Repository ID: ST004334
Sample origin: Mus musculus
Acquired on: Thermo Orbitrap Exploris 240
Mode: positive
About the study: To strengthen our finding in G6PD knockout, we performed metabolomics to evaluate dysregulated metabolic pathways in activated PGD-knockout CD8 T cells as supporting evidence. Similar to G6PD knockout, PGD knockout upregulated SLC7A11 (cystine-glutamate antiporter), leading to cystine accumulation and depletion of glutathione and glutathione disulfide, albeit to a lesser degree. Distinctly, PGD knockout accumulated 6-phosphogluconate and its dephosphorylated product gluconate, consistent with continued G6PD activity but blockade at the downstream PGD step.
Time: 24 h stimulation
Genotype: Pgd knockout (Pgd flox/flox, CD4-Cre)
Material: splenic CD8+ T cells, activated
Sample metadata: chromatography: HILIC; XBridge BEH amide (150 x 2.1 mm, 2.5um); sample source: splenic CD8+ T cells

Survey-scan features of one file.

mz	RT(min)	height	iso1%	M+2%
625.216	2.25	1.8e6	36	6
330.246	2.25	1.8e6	17	3
316.231	2.27	2.9e6	17	4
178.159	2.29	1.1e6	-	-
776.234	2.30	6.6e6	75	60
721.508	2.30	5.1e6	49	12
850.253	2.30	4.2e6	80	65
924.271	2.30	2.0e6	86	71
164.143	2.30	1.5e6	-	-
150.128	2.30	1.3e6	-	-
674.289	2.30	1.3e6	29	-
762.560	2.30	8.9e5	50	13
411.105	2.30	8.6e5	17	-
136.112	2.30	7.2e5	-	-
680.481	2.32	2.8e7	47	11
702.215	2.32	9.2e6	66	49
122.096	2.32	2.7e6	-	-
466.176	2.32	1.7e6	21	-
628.196	2.33	1.0e7	59	44
663.454	2.33	8.6e6	45	10
708.513	2.33	4.5e6	49	12
518.370	2.33	3.8e6	28	5
654.333	2.33	2.6e6	34	7
139.123	2.33	1.6e6	-	-
736.544	2.33	1.3e6	49	12
536.429	2.33	1.0e6	30	-
780.570	2.33	9.7e5	50	14
391.285	2.35	4.6e7	27	4
554.177	2.35	1.1e7	52	32
436.343	2.35	4.6e6	27	4
407.386	2.35	3.7e6	22	2
449.338	2.35	1.5e6	26	-
548.302	2.35	7.6e5	32	-
379.355	2.35	7.1e5	20	-
393.370	2.35	7.1e5	-	-
463.131	2.36	5.8e6	41	21
149.024	2.36	4.1e6	7	-
480.158	2.36	2.8e6	38	22
538.445	2.36	1.9e6	30	-
398.363	2.36	7.4e5	22	-
340.358	2.38	6.0e6	22	-
371.102	2.38	4.9e6	29	14
326.342	2.38	4.1e6	21	-
279.159	2.38	2.2e6	14	-
336.313	2.40	2.5e7	20	1
389.113	2.40	6.0e6	33	17
445.121	2.40	2.9e6	35	18
351.324	2.40	2.6e6	15	-
246.152	2.40	1.3e6	-	-
288.269	2.40	1.1e6	17	-
274.217	2.40	7.2e5	13	-
312.327	2.41	8.2e6	21	1
260.238	2.41	6.2e6	18	-
298.311	2.41	4.8e6	18	-
297.083	2.41	4.2e6	-	-
223.064	2.41	2.4e6	-	-
167.055	2.41	1.6e6	-	-
149.045	2.41	1.3e6	-	-
269.248	2.41	1.2e6	12	-
298.083	2.41	8.1e5	-	-
355.065	2.43	8.9e6	20	3
430.244	2.43	3.7e6	21	-
286.202	2.43	1.6e6	9	-
269.175	2.43	1.3e6	10	-
206.190	2.43	9.4e5	10	-
284.295	2.44	4.6e6	17	-
270.280	2.44	1.7e6	10	-
227.201	2.44	1.6e6	8	-
253.180	2.44	1.1e6	9	-
266.284	2.44	7.4e5	13	-
151.097	2.46	4.4e6	5	-
401.342	2.46	1.0e6	26	-
209.154	2.46	8.7e5	8	-
669.206	2.46	8.1e5	36	-
280.250	2.48	2.1e6	8	-
494.406	2.48	9.9e5	24	-
338.342	2.49	2.5e6	21	-
232.206	2.49	2.0e6	10	-
377.327	2.49	1.5e6	16	-
256.264	2.49	1.2e6	9	-
238.090	2.51	7.2e6	12	3
234.186	2.51	1.6e6	9	-
356.353	2.51	9.2e5	20	-
363.311	2.51	9.1e5	17	-
255.159	2.51	8.1e5	-	-
272.186	2.51	8.0e5	-	-
452.395	2.53	1.9e6	24	-
538.432	2.53	1.0e6	29	-
273.091	2.53	8.2e5	15	-
438.379	2.54	4.8e6	25	-
380.338	2.54	1.7e6	17	-
394.353	2.54	1.7e6	20	-
158.154	2.54	9.2e5	-	-
415.212	2.56	4.3e7	27	4
846.443	2.56	5.5e6	53	16
424.364	2.56	3.5e6	22	3
496.422	2.56	3.1e6	27	4
122.096	2.56	2.4e6	-	-
352.307	2.56	1.7e6	19	-
680.481	2.56	1.7e6	46	-
444.333	2.56	1.5e6	23	-
582.458	2.56	1.1e6	31	-
172.170	2.56	1.0e6	-	-
281.138	2.56	8.4e5	15	-
432.238	2.58	5.6e7	27	5
460.270	2.58	2.9e7	29	4
473.265	2.58	1.3e7	28	4
482.406	2.58	6.3e6	28	4
514.317	2.58	4.6e6	31	6
437.194	2.58	1.3e6	26	-
488.301	2.58	1.3e6	30	-
488.359	2.58	1.2e6	27	-
504.296	2.58	1.1e6	27	-
468.390	2.59	4.2e6	26	4
540.448	2.59	2.9e6	30	5
517.331	2.59	1.0e6	28	-
526.432	2.61	5.2e6	28	5
404.208	2.61	2.6e6	22	-
387.181	2.61	2.2e6	23	-
584.474	2.61	1.4e6	30	-
512.416	2.63	2.8e6	27	4
219.138	2.63	2.4e6	10	-
324.846	2.63	1.6e6	-	-
217.107	2.63	1.2e6	6	-
322.848	2.63	1.2e6	-	-
532.385	2.63	1.1e6	28	-
228.196	2.63	9.5e5	-	-
316.212	2.65	9.7e6	18	1
160.043	2.65	3.1e6	-	-
570.458	2.65	2.4e6	30	5
186.149	2.65	8.6e5	-	-
172.133	2.67	2.0e6	7	-
219.187	2.68	6.3e6	12	-
233.915	2.68	3.9e6	4	84
556.442	2.68	2.4e6	29	5
576.411	2.68	1.5e6	32	-
190.090	2.68	9.3e5	-	-
628.500	2.68	8.0e5	33	-
643.226	2.70	4.2e6	35	6
614.484	2.70	2.1e6	31	7
600.468	2.70	1.7e6	35	-
237.911	2.70	7.2e5	-	-
122.096	2.72	3.3e6	-	-
144.982	2.72	2.5e6	4	45
620.437	2.72	1.7e6	33	8
658.510	2.72	1.2e6	37	9
311.132	2.72	1.2e6	-	-
681.484	2.72	1.1e6	-	-
309.136	2.72	9.2e5	14	-
309.117	2.72	8.6e5	-	-
664.463	2.73	1.5e6	38	-
243.183	2.73	1.3e6	31	-
669.205	2.73	1.2e6	36	-
644.495	2.73	8.9e5	35	-
163.133	2.73	8.1e5	-	-
157.134	2.76	2.1e6	-	-
331.109	2.76	1.7e6	14	-
708.490	2.76	1.2e6	38	-
708.512	2.76	8.9e5	46	11
309.127	2.78	1.2e8	17	4
617.246	2.78	7.7e6	33	6
176.074	2.78	3.4e6	7	-
680.481	2.78	2.6e6	-	-
752.517	2.78	8.4e5	37	-
354.185	2.78	7.7e5	-	-
836.544	2.78	7.1e5	54	-
187.144	2.80	5.0e6	9	-
748.528	2.80	3.0e6	49	-
724.529	2.80	2.7e6	40	12
790.539	2.80	2.5e6	49	-
750.545	2.80	2.0e6	54	-
902.576	2.80	1.3e6	51	-
904.591	2.80	1.3e6	48	17
752.561	2.80	1.0e6	47	-
774.544	2.80	9.5e5	57	-
776.559	2.80	9.3e5	46	-
766.540	2.81	3.1e6	46	-
764.524	2.81	2.3e6	50	-
792.555	2.81	1.8e6	52	-
528.181	2.83	5.4e6	26	4
178.086	2.83	2.6e6	9	-
740.524	2.83	2.0e6	45	15
281.096	2.83	1.8e6	12	-
545.207	2.83	7.7e5	24	-
782.570	2.84	5.5e7	49	-
808.585	2.84	3.8e7	49	-
810.599	2.84	2.9e7	45	15
524.371	2.84	2.6e7	30	5
496.340	2.84	2.0e7	27	4
760.585	2.84	1.9e7	44	14
758.571	2.84	1.7e7	46	-
732.555	2.84	1.6e7	46	23
806.571	2.84	1.5e7	52	-
834.601	2.84	9.5e6	49	-
522.356	2.84	8.8e6	29	-
780.556	2.84	7.6e6	48	-
832.586	2.84	7.2e6	53	-
706.540	2.84	5.7e6	42	15
836.617	2.84	5.5e6	46	24
858.602	2.84	5.5e6	55	-
768.556	2.84	4.2e6	46	19
756.556	2.84	4.0e6	46	-
754.540	2.84	3.9e6	46	-
730.540	2.84	3.5e6	44	-
156.138	2.84	3.2e6	10	-
886.633	2.84	3.2e6	54	21
703.576	2.84	3.1e6	44	11
768.591	2.84	2.8e6	45	11
271.319	2.84	2.7e6	-	-
794.607	2.84	2.5e6	50	20
704.524	2.84	2.4e6	41	-
746.572	2.84	2.3e6	43	12
796.586	2.84	2.2e6	47	16
856.587	2.84	2.1e6	62	-
830.571	2.84	1.9e6	47	-
794.571	2.84	1.8e6	50	-
510.356	2.84	1.6e6	26	-
181.105	2.84	1.5e6	-	-
701.561	2.84	1.4e6	44	-
544.340	2.84	1.4e6	27	-
804.555	2.84	1.4e6	51	-
718.540	2.84	1.2e6	37	-
792.592	2.84	1.1e6	52	-
480.345	2.84	1.1e6	26	-
766.575	2.84	1.1e6	51	-
678.508	2.84	1.0e6	41	-
744.556	2.84	1.0e6	45	-
884.618	2.84	9.7e5	66	-
882.602	2.84	9.7e5	52	-
778.541	2.84	9.0e5	52	-
772.587	2.84	8.8e5	39	-
822.602	2.84	8.7e5	49	-
482.325	2.84	8.7e5	23	-
854.571	2.84	8.1e5	52	-
508.377	2.84	7.9e5	23	-
720.556	2.84	7.7e5	51	-
572.372	2.84	7.5e5	33	-
202.078	2.84	7.4e5	-	-
550.387	2.84	7.3e5	-	-
786.600	2.86	6.4e6	46	-
239.149	2.88	5.5e6	10	-
300.202	2.88	2.6e6	10	-
195.123	2.89	7.9e6	8	-
256.175	2.89	1.4e6	11	-
157.134	3.00	2.6e6	7	-
139.123	3.00	1.5e6	7	-
460.270	3.00	8.3e5	25	-
367.180	3.03	3.0e6	-	-
788.613	3.03	7.9e5	38	13
192.102	3.07	7.7e6	11	-
194.081	3.07	2.4e6	10	-
160.076	3.07	8.9e5	11	-
160.043	3.07	7.2e5	-	-
687.216	3.08	9.2e5	37	7
270.316	3.10	1.3e7	20	1
123.055	3.10	2.7e6	-	-
353.117	3.13	8.7e5	15	-
123.055	3.16	4.3e6	6	-
332.331	3.16	3.5e6	23	2
139.123	3.22	3.0e6	-	-
304.300	3.27	1.7e6	22	2
139.123	3.32	3.5e6	7	-
157.134	3.34	5.7e6	8	-
185.165	3.34	7.3e5	6	-
210.196	3.36	1.2e6	9	-
200.237	3.44	8.0e6	-	-
150.128	3.44	8.7e5	-	-
178.159	3.44	8.3e5	-	-
123.055	3.48	2.9e6	-	-
157.133	3.50	4.4e6	-	-
210.196	3.50	1.1e6	-	-
122.096	3.52	2.9e6	-	-
122.096	3.62	4.1e6	-	-
178.159	3.62	1.5e6	-	-
136.112	3.62	9.1e5	-	-
388.254	3.66	7.5e5	17	2
123.055	3.68	4.3e6	6	-
123.055	3.70	4.2e6	6	-
195.123	3.72	6.2e6	-	-
355.063	3.72	1.7e6	-	-
344.228	3.72	1.5e6	15	2
200.237	3.74	1.6e7	-	-
256.175	3.74	1.1e6	8	-
164.143	3.78	2.4e6	-	-
178.159	3.78	1.9e6	-	-
157.133	3.80	7.2e6	8	-
240.181	3.80	1.1e6	-	-
196.181	3.80	9.1e5	-	-
284.207	3.80	7.9e5	11	-
182.165	3.80	7.8e5	5	-
125.107	3.80	7.4e5	3	-
309.127	3.82	4.0e6	16	4
136.112	3.84	2.2e6	-	-
122.096	3.89	1.6e7	9	-
139.123	3.89	4.8e6	-	-
164.143	3.89	4.5e6	11	-
238.090	3.91	3.3e6	20	6
144.982	3.91	1.6e6	-	-
150.128	3.93	5.3e6	9	-
178.159	3.93	3.8e6	12	-
210.197	3.93	2.1e6	9	-
185.165	3.93	1.1e6	-	-
183.149	3.93	9.2e5	-	-
123.092	3.93	8.7e5	-	-
160.043	3.94	6.0e6	5	3
380.164	3.94	3.8e6	-	-
335.106	3.94	2.7e6	16	-
176.071	3.94	1.5e6	11	-
300.217	3.94	1.5e6	12	-
237.196	3.94	1.0e6	11	-
532.106	3.94	8.8e5	32	-
309.127	3.96	1.2e8	17	4
367.180	3.96	4.0e6	17	3
367.115	3.96	2.1e6	16	-
617.247	3.96	2.0e6	32	-
175.087	3.96	1.8e6	10	-
190.090	3.96	1.4e6	-	-
517.331	3.96	9.5e5	24	-
192.159	3.96	9.1e5	-	-
768.555	3.97	4.4e6	47	12
249.135	3.97	4.0e6	12	-
832.586	3.97	2.3e6	52	-
138.091	3.97	2.2e6	7	-
766.540	3.97	2.1e6	48	-
858.602	3.97	1.9e6	59	-
740.524	3.97	1.7e6	42	-
724.529	3.97	1.6e6	41	11
886.633	3.97	1.6e6	62	30
764.524	3.97	1.4e6	48	-
792.555	3.97	1.3e6	47	-
860.617	3.97	1.3e6	49	-
750.545	3.97	1.1e6	51	-
794.570	3.97	1.1e6	50	-
748.529	3.97	1.0e6	53	-
752.561	3.97	9.4e5	56	16
790.539	3.97	9.0e5	50	-
189.058	3.97	8.8e5	7	-
272.113	3.97	8.5e5	-	-
243.088	3.97	7.4e5	-	-
782.570	3.99	2.5e7	49	-
810.600	3.99	2.2e7	48	22
808.585	3.99	1.6e7	49	-
806.571	3.99	5.0e6	54	-
834.601	3.99	4.7e6	50	-
836.617	3.99	4.4e6	50	-
780.555	3.99	2.2e6	43	-
838.632	3.99	2.0e6	52	15
768.590	3.99	1.7e6	46	13
794.607	3.99	1.7e6	49	-
796.586	3.99	1.3e6	53	23
754.540	3.99	1.1e6	44	-
184.097	3.99	1.1e6	8	-
784.583	4.01	1.1e7	38	-
786.600	4.01	7.7e6	44	24
123.055	4.01	2.2e6	-	-
756.556	4.01	1.3e6	42	-
711.071	4.01	1.3e6	7	-
715.065	4.01	1.2e6	7	-
758.570	4.02	9.8e6	47	-
730.540	4.02	1.2e6	42	-
760.585	4.04	2.3e7	45	15
732.555	4.04	9.7e6	46	-
746.571	4.04	2.0e6	44	13
746.606	4.04	1.1e6	48	13
734.569	4.06	6.0e6	37	13
704.524	4.06	8.9e5	38	-
706.539	4.07	3.6e6	42	16
720.555	4.07	8.5e5	46	13
123.055	4.09	3.5e7	7	-
331.109	4.12	1.0e6	14	4
176.074	4.14	2.1e6	-	-
904.591	4.16	1.0e6	53	18
200.237	4.23	2.4e7	14	1
194.081	4.23	1.4e6	10	-
270.315	4.31	3.6e6	19	1
304.300	4.31	1.4e6	22	2
332.331	4.31	7.7e5	-	-
239.149	4.33	3.5e6	-	-
315.144	4.33	9.6e5	14	-
202.180	4.45	1.4e6	-	-
298.097	4.45	1.2e6	19	5
344.228	4.47	1.2e6	15	2
170.081	4.49	3.4e6	-	-
157.133	4.51	2.7e6	8	-
139.123	4.51	1.7e6	7	-
202.180	4.80	6.3e6	12	-
122.096	4.80	1.8e6	-	-
164.143	4.80	8.6e5	-	-
164.143	4.90	8.8e5	-	-
122.096	4.97	1.9e6	-	-
171.149	5.09	1.2e6	-	-
164.143	5.14	8.8e5	-	-
122.096	5.24	2.0e6	-	-
157.134	5.26	1.1e6	-	-
150.128	5.42	8.4e5	-	-
178.159	5.42	7.2e5	-	-
171.149	5.51	4.0e6	10	-
122.096	5.53	2.0e6	-	-
152.071	5.55	8.0e5	7	-
170.081	5.61	5.8e6	9	-
